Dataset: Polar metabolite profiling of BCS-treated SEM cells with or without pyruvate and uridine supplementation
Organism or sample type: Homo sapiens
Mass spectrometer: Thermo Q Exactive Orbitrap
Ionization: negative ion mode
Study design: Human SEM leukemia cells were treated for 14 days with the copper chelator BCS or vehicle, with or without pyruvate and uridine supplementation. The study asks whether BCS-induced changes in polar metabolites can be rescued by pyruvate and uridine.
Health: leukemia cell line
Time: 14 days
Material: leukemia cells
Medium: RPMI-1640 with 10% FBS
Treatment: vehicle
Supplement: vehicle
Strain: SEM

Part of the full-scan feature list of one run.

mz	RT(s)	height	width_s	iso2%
74.025	663	6.5e4	9	-
124.994	663	5.5e4	9	-
123.999	664	9.2e5	104	-
264.474	664	3.4e5	9	-
516.973	664	2.2e5	8	-
587.979	664	2.2e5	12	18
392.903	664	1.4e5	12	-
563.936	664	9.3e4	14	-
573.964	664	7.5e4	14	52
833.961	664	7.4e4	6	-
795.055	664	7.3e4	12	-
168.984	664	6.6e4	8	-
154.996	664	6.5e4	6	-
126.020	664	5.8e4	14	-
391.033	666	1.1e6	3	-
390.036	666	2.8e5	3	-
378.036	666	1.5e5	21	-
281.463	666	6.7e4	13	-
545.967	666	3.2e5	12	18
134.047	666	2.7e5	15	-
197.978	666	2.1e5	24	-
282.020	666	2.0e5	8	-
134.988	666	2.0e5	8	-
158.925	666	1.1e5	9	-
135.044	666	1.1e5	6	-
625.939	666	9.3e4	14	-
350.042	666	9.0e4	26	-
424.054	666	9.0e4	38	-
201.113	666	8.9e4	95	-
744.086	666	7.5e4	9	-
135.013	666	5.8e4	6	-
135.971	666	5.8e4	63	-
145.123	666	5.6e4	15	-
426.021	667	8.7e5	16	-
379.033	667	6.8e5	21	-
368.008	667	2.8e5	9	-
546.502	667	6.6e4	8	-
363.038	667	1.2e6	18	-
425.037	667	5.3e5	26	-
351.038	667	3.6e5	25	-
